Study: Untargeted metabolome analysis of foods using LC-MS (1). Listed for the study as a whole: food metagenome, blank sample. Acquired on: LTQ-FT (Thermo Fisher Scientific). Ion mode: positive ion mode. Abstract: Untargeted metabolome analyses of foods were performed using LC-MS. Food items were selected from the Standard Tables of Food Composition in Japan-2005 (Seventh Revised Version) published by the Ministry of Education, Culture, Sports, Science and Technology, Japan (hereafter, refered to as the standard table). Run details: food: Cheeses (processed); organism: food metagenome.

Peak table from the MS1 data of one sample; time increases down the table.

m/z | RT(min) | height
735.399 | 38.48 | 9.0e5
588.721 | 38.48 | 8.4e5
930.422 | 38.48 | 7.5e5
735.148 | 38.48 | 6.6e5
588.922 | 38.48 | 4.6e5
621.312 | 38.48 | 3.2e5
712.349 | 38.48 | 3.0e5
979.863 | 38.48 | 2.7e5
589.123 | 38.48 | 2.3e5
716.365 | 38.50 | 1.4e6
574.971 | 38.50 | 2.5e5
659.337 | 38.53 | 6.9e5
785.453 | 38.53 | 5.2e5
628.272 | 38.53 | 3.9e5
384.238 | 38.53 | 3.5e5
873.441 | 38.53 | 2.2e5
680.872 | 38.58 | 4.1e5
521.715 | 38.58 | 2.3e5
563.967 | 38.66 | 1.2e6
622.656 | 38.69 | 2.3e5
1136.672 | 38.71 | 5.7e5
901.431 | 38.71 | 4.2e5
521.609 | 38.71 | 2.9e5
695.873 | 38.71 | 2.6e5
869.475 | 38.74 | 1.4e6
521.275 | 38.74 | 8.1e5
731.359 | 38.74 | 4.8e5
521.258 | 38.76 | 8.1e5
717.295 | 38.76 | 7.3e5
1041.520 | 38.76 | 6.2e5
759.717 | 38.76 | 5.8e5
841.469 | 38.76 | 3.7e5
783.438 | 38.76 | 3.1e5
465.715 | 38.76 | 2.4e5
661.835 | 38.81 | 3.3e5
764.369 | 38.83 | 6.4e5
514.950 | 38.83 | 2.8e5
726.416 | 38.86 | 1.2e6
911.437 | 38.86 | 6.0e5
827.454 | 38.86 | 3.9e5
